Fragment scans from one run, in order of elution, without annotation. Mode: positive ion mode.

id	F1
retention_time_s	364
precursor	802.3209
104.109 [4]; 258.123 [12]; 296.074 [5]; 486.121 [2]
515.238 [100]; 537.224 [4]; 545.207 [10]; 553.194 [7]
794.319 [11]; 802.316 [28]

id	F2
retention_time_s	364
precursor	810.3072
104.109 [2]; 296.079 [36]; 553.194 [100]; 810.306 [40]

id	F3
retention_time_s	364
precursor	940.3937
104.109 [2]; 296.079 [13]; 553.188 [45]; 683.291 [4]
735.244 [4]; 794.319 [100]; 802.308 [2]; 810.306 [28]
940.402 [21]

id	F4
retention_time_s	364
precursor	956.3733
102.016 [1]; 104.114 [1]; 155.907 [1]; 173.003 [1]
237.809 [1]; 277.704 [1]; 289.079 [1]; 311.088 [1]
362.210 [1]; 374.055 [1]; 427.010 [1]; 537.220 [2]
699.246 [12]; 707.188 [3]; 735.263 [2]; 751.232 [7]
794.327 [11]; 796.277 [2]; 810.278 [10]; 940.385 [4]
953.406 [2]; 956.377 [100]

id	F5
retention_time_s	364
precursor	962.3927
104.112 [2]; 280.110 [2]; 361.213 [2]; 448.161 [2]
537.220 [7]; 545.181 [2]; 699.272 [2]; 705.279 [44]
713.191 [2]; 751.185 [2]; 794.323 [21]; 795.334 [2]
796.325 [2]; 802.293 [3]; 810.298 [3]; 816.310 [2]
956.364 [14]; 956.546 [2]; 962.384 [100]

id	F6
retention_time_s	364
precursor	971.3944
47.898 [6]; 86.095 [6]; 101.900 [6]; 147.127 [6]
196.036 [6]; 201.780 [6]; 212.993 [6]; 220.894 [6]
255.047 [11]; 280.096 [6]; 338.840 [6]; 361.224 [11]
457.164 [11]; 537.230 [11]; 705.287 [40]; 713.195 [11]
714.257 [53]; 794.363 [17]; 802.289 [11]; 825.264 [17]
962.388 [73]; 971.390 [100]

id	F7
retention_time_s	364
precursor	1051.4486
537.224 [2]; 794.339 [47]; 1051.445 [100]

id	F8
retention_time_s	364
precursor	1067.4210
553.191 [3]; 794.327 [45]; 810.310 [17]; 1051.450 [100]
1067.428 [23]

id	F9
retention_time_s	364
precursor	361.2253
45.035 [5]; 60.081 [8]; 71.076 [6]; 86.101 [36]
98.986 [3]; 104.111 [100]; 125.003 [9]; 135.018 [3]
166.074 [10]; 178.038 [5]; 180.070 [3]; 184.083 [8]
184.973 [3]; 221.029 [6]; 227.985 [6]; 254.007 [5]
265.112 [9]; 266.006 [13]; 280.108 [5]; 284.016 [28]
315.154 [3]; 343.094 [17]

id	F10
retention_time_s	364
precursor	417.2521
60.082 [3]; 101.062 [6]; 104.109 [10]; 129.058 [3]
160.138 [100]; 179.125 [3]; 221.034 [3]; 280.091 [3]
343.091 [3]

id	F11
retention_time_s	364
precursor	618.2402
86.100 [5]; 104.111 [69]; 160.138 [15]; 221.023 [15]
222.025 [5]; 258.123 [21]; 280.101 [100]; 296.074 [5]
309.150 [5]; 343.091 [10]; 361.098 [15]; 368.218 [5]
442.153 [5]; 450.082 [10]; 463.145 [5]; 494.105 [8]
522.219 [29]; 537.214 [16]; 539.154 [5]; 541.140 [5]
553.204 [8]; 564.183 [5]

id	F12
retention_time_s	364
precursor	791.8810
104.109 [14]; 280.098 [5]; 361.229 [3]; 442.133 [3]
516.240 [3]; 522.219 [3]; 534.212 [18]; 534.705 [22]
535.222 [3]; 537.214 [3]; 662.765 [30]; 663.268 [100]
663.761 [11]; 699.265 [3]; 707.229 [5]; 786.090 [3]

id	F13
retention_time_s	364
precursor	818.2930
106.132 [12]; 108.058 [12]; 173.808 [12]; 181.844 [12]
183.150 [12]; 239.792 [12]; 243.855 [12]; 255.238 [12]
256.025 [12]; 280.115 [24]; 296.057 [12]; 502.094 [24]
534.218 [36]; 534.709 [36]; 561.172 [88]; 662.762 [36]
663.261 [85]; 663.764 [36]; 791.320 [24]; 791.826 [24]
794.323 [24]; 818.283 [100]

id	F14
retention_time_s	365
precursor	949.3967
104.105 [8]; 142.885 [8]; 259.076 [8]; 280.101 [8]
344.164 [8]; 373.982 [8]; 446.490 [8]; 480.104 [8]
561.159 [16]; 663.149 [8]; 685.946 [8]; 692.262 [16]
735.236 [16]; 760.951 [8]; 794.323 [100]; 794.918 [8]
795.310 [8]; 818.291 [16]; 819.042 [8]; 844.871 [8]
850.465 [8]; 949.401 [41]

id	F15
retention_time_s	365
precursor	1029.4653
78.099 [2]; 104.109 [5]; 137.998 [2]; 258.120 [9]
258.837 [2]; 296.212 [2]; 336.797 [2]; 338.683 [2]
356.915 [2]; 465.904 [2]; 484.889 [2]; 499.034 [2]
515.238 [82]; 590.090 [2]; 769.882 [2]; 772.336 [89]
772.989 [2]; 783.122 [2]; 794.316 [9]; 795.334 [2]
949.315 [5]; 1029.465 [100]

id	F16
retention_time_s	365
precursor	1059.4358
104.114 [4]; 272.188 [4]; 316.160 [4]; 488.110 [4]
515.241 [27]; 537.211 [8]; 545.211 [8]; 553.204 [4]
602.224 [4]; 640.744 [4]; 666.940 [4]; 772.348 [25]
794.323 [21]; 795.314 [8]; 801.318 [8]; 802.309 [100]
810.326 [11]; 811.294 [8]; 1029.460 [26]; 1051.464 [19]
1052.417 [8]; 1059.422 [80]

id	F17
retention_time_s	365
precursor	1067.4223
296.079 [6]; 553.201 [9]; 794.335 [3]; 802.313 [2]
810.302 [73]; 811.290 [3]; 964.299 [2]; 1051.437 [2]
1059.408 [3]; 1067.419 [100]

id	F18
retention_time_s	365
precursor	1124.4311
104.109 [11]; 165.811 [5]; 202.963 [5]; 227.101 [5]
240.107 [5]; 257.049 [5]; 314.127 [5]; 316.205 [5]
380.240 [5]; 553.188 [11]; 721.223 [11]; 794.327 [16]
810.302 [45]; 867.318 [31]; 875.254 [26]; 940.377 [11]
956.342 [11]; 978.363 [34]; 1064.084 [11]; 1067.406 [60]
1094.770 [11]; 1124.435 [100]

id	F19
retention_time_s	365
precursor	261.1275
57.034 [5]; 60.084 [24]; 61.087 [5]; 71.075 [7]
72.081 [5]; 86.099 [52]; 87.102 [21]; 104.109 [100]
105.116 [55]; 106.116 [9]; 107.116 [9]; 125.005 [29]
126.008 [12]; 127.010 [31]; 128.008 [9]; 150.008 [7]
166.074 [19]; 167.073 [7]; 180.020 [7]; 184.085 [9]
187.085 [12]; 206.036 [9]

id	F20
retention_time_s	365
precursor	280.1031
60.083 [2]; 86.099 [28]; 104.111 [80]; 221.027 [100]

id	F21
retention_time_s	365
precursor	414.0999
56.052 [2]; 60.086 [2]; 71.075 [2]; 86.101 [17]
104.111 [100]; 146.993 [3]; 162.952 [4]; 176.998 [2]
192.965 [5]; 221.027 [86]; 222.029 [3]; 236.984 [4]
280.103 [2]; 296.067 [12]; 337.011 [2]; 396.076 [2]

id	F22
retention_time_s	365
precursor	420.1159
42.030 [5]; 60.084 [10]; 70.030 [5]; 74.063 [5]
84.046 [5]; 86.105 [10]; 104.109 [52]; 105.110 [5]
109.949 [5]; 116.074 [20]; 126.057 [10]; 144.066 [15]
186.087 [25]; 199.119 [10]; 204.092 [20]; 216.763 [10]
217.129 [64]; 221.027 [47]; 266.116 [10]; 280.101 [100]
296.062 [10]; 385.991 [15]

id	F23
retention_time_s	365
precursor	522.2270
86.097 [11]; 104.111 [74]; 122.078 [48]; 144.046 [21]
154.096 [3]; 156.823 [3]; 161.933 [3]; 185.131 [6]
221.025 [6]; 240.105 [23]; 258.116 [100]; 265.108 [53]
280.098 [14]; 280.762 [6]; 296.076 [6]; 309.138 [95]
310.025 [6]; 368.218 [17]; 376.056 [6]; 463.151 [63]
520.605 [8]; 522.225 [59]

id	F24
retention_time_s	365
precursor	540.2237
104.111 [62]; 105.114 [12]; 106.111 [6]; 221.025 [15]
222.033 [12]; 223.031 [12]; 224.027 [9]; 258.118 [15]
265.124 [6]; 280.103 [100]; 281.103 [81]; 282.106 [75]
283.110 [81]; 296.071 [6]; 309.133 [9]; 368.210 [6]
426.055 [6]; 463.151 [9]; 485.140 [6]; 522.225 [15]
532.316 [6]; 540.225 [17]

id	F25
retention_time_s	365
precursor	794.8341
104.109 [12]; 221.025 [4]; 280.103 [32]; 281.103 [2]
361.224 [3]; 537.217 [100]; 538.221 [41]

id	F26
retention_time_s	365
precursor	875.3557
104.109 [5]; 221.034 [3]; 280.098 [18]; 281.111 [3]
361.218 [4]; 537.214 [100]; 538.218 [23]; 751.201 [3]
794.331 [50]; 795.334 [60]

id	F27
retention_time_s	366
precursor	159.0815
41.041 [2]; 43.057 [3]; 68.052 [3]; 70.068 [100]
86.062 [2]; 98.979 [2]; 113.075 [5]

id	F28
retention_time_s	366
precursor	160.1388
43.019 [12]; 44.051 [4]; 45.059 [3]; 55.056 [100]
58.066 [7]; 59.051 [36]; 60.083 [58]; 70.069 [4]
83.051 [38]; 101.061 [27]; 160.140 [6]

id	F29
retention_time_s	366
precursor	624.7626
55.056 [58]; 59.051 [13]; 60.082 [13]; 83.051 [17]
101.068 [9]; 104.108 [68]; 108.119 [9]; 160.137 [9]
161.127 [4]; 221.027 [9]; 258.123 [29]; 259.128 [9]
280.101 [100]; 281.113 [9]; 296.079 [13]; 333.381 [9]
421.144 [9]; 457.158 [13]; 469.128 [9]; 470.121 [9]
537.211 [45]; 538.231 [9]

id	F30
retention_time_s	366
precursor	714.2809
104.109 [38]; 198.088 [5]; 204.850 [5]; 226.185 [5]
258.116 [21]; 280.103 [71]; 281.099 [11]; 296.079 [11]
361.218 [16]; 444.239 [11]; 455.198 [11]; 456.095 [16]
457.161 [88]; 502.122 [11]; 504.304 [16]; 515.245 [11]
537.224 [50]; 538.234 [11]; 539.203 [21]; 545.188 [21]
700.280 [11]; 714.273 [100]

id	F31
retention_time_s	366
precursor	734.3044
104.108 [14]; 221.030 [2]; 280.105 [48]; 361.226 [3]
456.092 [2]; 477.193 [27]; 537.224 [100]; 545.178 [5]
734.299 [31]

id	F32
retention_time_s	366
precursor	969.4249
104.112 [6]; 221.030 [3]; 280.101 [11]; 361.229 [3]
456.101 [3]; 477.190 [5]; 537.217 [33]; 705.574 [3]
712.314 [12]; 734.296 [9]; 735.244 [6]; 794.328 [100]
969.425 [79]

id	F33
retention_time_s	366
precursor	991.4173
104.114 [3]; 537.217 [10]; 734.303 [50]; 794.332 [79]
931.353 [2]; 969.434 [6]; 991.419 [100]

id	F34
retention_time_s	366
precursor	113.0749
41.040 [12]; 42.038 [14]; 43.019 [14]; 44.015 [12]
45.986 [12]; 50.991 [12]; 54.034 [12]; 65.088 [12]
68.049 [14]; 69.042 [14]; 70.068 [100]; 70.998 [12]
71.951 [12]; 73.019 [14]; 76.007 [12]; 77.950 [12]
79.035 [14]; 79.963 [12]; 81.064 [14]; 81.970 [12]
86.061 [14]; 96.043 [14]

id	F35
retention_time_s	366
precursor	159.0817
43.056 [7]; 68.052 [3]; 70.067 [100]; 113.073 [4]

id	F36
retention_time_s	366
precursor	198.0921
42.044 [4]; 54.986 [8]; 56.964 [8]; 70.067 [65]
71.953 [4]; 79.031 [4]; 80.049 [4]; 86.065 [4]
90.083 [4]; 98.976 [100]; 110.986 [8]; 113.078 [8]
126.841 [4]; 130.005 [4]; 135.046 [4]; 138.058 [12]
138.966 [4]; 140.020 [4]; 143.097 [4]; 153.071 [17]
156.987 [4]; 181.068 [4]

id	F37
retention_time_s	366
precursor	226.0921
43.020 [4]; 45.034 [7]; 56.968 [4]; 58.067 [2]
60.081 [9]; 64.982 [4]; 70.065 [2]; 71.075 [38]
79.055 [2]; 86.099 [100]; 96.014 [7]; 97.993 [7]
98.989 [9]; 104.112 [15]; 107.052 [4]; 120.057 [4]
122.991 [11]; 124.012 [26]; 125.003 [76]; 166.070 [36]
167.015 [48]; 226.094 [9]

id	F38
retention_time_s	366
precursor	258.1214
60.083 [11]; 71.075 [3]; 86.099 [34]; 98.987 [3]
104.111 [100]; 125.005 [52]; 166.070 [10]; 184.081 [16]

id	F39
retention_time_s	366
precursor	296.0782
60.083 [9]; 71.076 [3]; 86.099 [37]; 98.986 [3]
104.109 [100]; 125.005 [36]; 166.070 [8]; 184.083 [10]

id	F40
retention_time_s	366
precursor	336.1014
55.022 [4]; 60.083 [6]; 71.074 [6]; 78.980 [2]
86.099 [45]; 104.111 [81]; 104.972 [2]; 123.019 [2]
125.000 [2]; 130.051 [2]; 135.018 [4]; 158.956 [4]
182.100 [4]; 184.973 [100]; 202.981 [29]; 214.983 [4]
240.999 [4]; 244.043 [4]; 259.006 [4]; 262.066 [13]
318.090 [4]; 336.104 [6]

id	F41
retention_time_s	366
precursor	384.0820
71.076 [2]; 86.096 [8]; 104.109 [7]; 184.973 [2]
258.120 [5]; 265.108 [7]; 280.993 [2]; 323.997 [3]
325.007 [100]; 384.081 [3]

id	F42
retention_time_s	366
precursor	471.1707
70.068 [4]; 86.100 [15]; 98.994 [4]; 104.108 [100]
118.135 [4]; 126.046 [4]; 171.055 [4]; 184.946 [4]
186.079 [4]; 187.212 [4]; 214.063 [7]; 221.025 [4]
237.001 [11]; 240.112 [4]; 247.049 [4]; 258.118 [7]
259.061 [4]; 296.074 [19]; 317.100 [7]; 325.012 [19]
412.094 [11]; 471.173 [19]

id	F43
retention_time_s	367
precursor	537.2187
104.109 [11]; 221.027 [7]; 280.105 [100]; 537.217 [3]

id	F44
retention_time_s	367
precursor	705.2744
104.109 [8]; 221.025 [9]; 280.103 [100]; 448.161 [10]
537.221 [14]; 705.283 [7]

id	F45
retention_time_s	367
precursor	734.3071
86.099 [3]; 104.111 [11]; 221.025 [3]; 272.131 [2]
280.105 [43]; 361.221 [4]; 448.149 [5]; 456.104 [4]
477.190 [28]; 537.221 [100]; 545.188 [3]; 691.305 [2]
705.283 [4]; 734.307 [34]

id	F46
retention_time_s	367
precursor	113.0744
41.042 [20]; 42.036 [40]; 43.057 [40]; 44.017 [40]
46.006 [17]; 48.933 [17]; 55.998 [17]; 56.969 [17]
59.991 [17]; 61.920 [17]; 62.970 [17]; 63.080 [17]
67.032 [17]; 68.059 [20]; 69.038 [20]; 70.070 [100]
73.995 [17]; 79.030 [17]; 79.964 [17]; 81.059 [40]
83.055 [20]; 96.062 [40]

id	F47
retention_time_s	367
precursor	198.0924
40.978 [5]; 42.051 [5]; 43.021 [5]; 44.049 [6]
51.959 [5]; 54.988 [6]; 56.967 [5]; 60.913 [5]
63.009 [5]; 71.951 [6]; 82.055 [6]; 95.062 [6]
96.049 [12]; 96.999 [12]; 98.976 [81]; 110.980 [12]
138.058 [18]; 152.022 [6]; 153.067 [100]; 155.045 [6]
180.084 [6]; 181.069 [12]

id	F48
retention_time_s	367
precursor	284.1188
60.082 [12]; 70.064 [7]; 71.074 [7]; 86.099 [100]
98.989 [3]; 101.039 [27]; 104.109 [8]; 125.005 [64]
151.000 [5]; 166.066 [48]; 177.019 [3]; 181.011 [7]
184.079 [33]; 187.116 [4]; 207.026 [26]; 210.074 [4]
225.036 [7]; 236.100 [7]; 266.111 [24]; 284.120 [17]

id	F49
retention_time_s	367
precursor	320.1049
56.051 [3]; 57.988 [5]; 58.994 [8]; 61.010 [5]
68.051 [19]; 76.024 [52]; 84.047 [48]; 86.099 [8]
86.993 [8]; 88.024 [66]; 96.048 [10]; 114.057 [100]
116.018 [16]; 125.002 [10]; 142.054 [64]; 144.017 [13]
146.037 [5]; 162.029 [46]; 166.065 [5]; 174.034 [10]
179.057 [16]; 191.054 [42]

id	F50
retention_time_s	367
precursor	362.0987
56.049 [3]; 60.080 [9]; 71.074 [14]; 86.097 [100]
87.101 [4]; 104.111 [18]; 122.991 [7]; 125.003 [28]
135.013 [4]; 149.015 [3]; 166.066 [38]; 179.020 [14]
184.081 [28]; 184.967 [3]; 207.032 [5]; 228.979 [12]
254.996 [6]; 266.106 [40]; 266.996 [22]; 285.009 [45]
344.089 [56]; 362.100 [45]

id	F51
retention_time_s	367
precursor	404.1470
60.083 [15]; 86.099 [100]; 101.048 [7]; 104.111 [59]
125.008 [15]; 166.068 [19]; 179.025 [15]; 184.079 [40]
207.028 [15]; 228.981 [7]; 240.112 [15]; 250.129 [36]
266.106 [74]; 266.996 [19]; 284.120 [99]; 285.009 [15]
309.051 [19]; 339.107 [11]; 344.086 [20]; 362.103 [23]
368.118 [50]; 386.135 [11]

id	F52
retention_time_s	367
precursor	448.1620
85.105 [2]; 86.099 [3]; 104.109 [34]; 191.046 [9]
198.979 [8]; 221.027 [31]; 250.131 [3]; 266.120 [2]
280.100 [100]; 284.113 [2]; 301.149 [2]; 368.137 [2]

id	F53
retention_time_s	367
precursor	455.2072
86.097 [5]; 104.109 [34]; 221.027 [54]; 280.105 [100]

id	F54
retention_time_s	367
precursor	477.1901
86.097 [4]; 104.108 [23]; 221.027 [39]; 280.103 [100]

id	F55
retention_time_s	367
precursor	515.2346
104.109 [25]; 258.122 [100]; 280.098 [4]; 515.241 [2]

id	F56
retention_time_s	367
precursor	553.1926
104.108 [15]; 237.003 [11]; 258.118 [9]; 296.081 [100]

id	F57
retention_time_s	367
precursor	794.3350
44.950 [3]; 47.979 [3]; 60.047 [3]; 104.111 [11]
198.086 [3]; 209.870 [3]; 221.017 [3]; 237.001 [5]
272.147 [3]; 280.100 [23]; 289.767 [3]; 296.074 [58]
307.814 [3]; 330.968 [3]; 335.352 [3]; 361.226 [8]
367.269 [3]; 537.220 [100]; 597.178 [5]; 734.284 [8]
791.885 [5]; 794.331 [98]

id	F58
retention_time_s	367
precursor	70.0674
40.281 [67]; 42.036 [33]; 43.046 [33]; 43.975 [29]
49.986 [29]; 53.043 [29]; 55.043 [29]; 57.700 [29]
58.787 [29]; 59.049 [29]; 60.244 [29]; 60.665 [29]
61.217 [29]; 62.228 [29]; 62.532 [29]; 62.838 [29]
63.568 [29]; 64.058 [29]; 64.536 [29]; 67.139 [33]
68.053 [33]; 70.070 [100]

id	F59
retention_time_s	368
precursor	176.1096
70.068 [100]; 113.075 [13]

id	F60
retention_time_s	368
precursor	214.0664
70.067 [100]; 113.075 [11]

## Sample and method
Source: Homo sapiens
Mass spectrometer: ABI Sciex 6600 TripleTOF
Material: breast cancer cells
Strain: MCF-7
Genotype: YEATS5 knockdown
Run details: sample source: MCF-7 cell; chromatography: Reversed phase; ACQUITY UPLC BEH Amide (100 x 2.1mm,1.7um)
Title: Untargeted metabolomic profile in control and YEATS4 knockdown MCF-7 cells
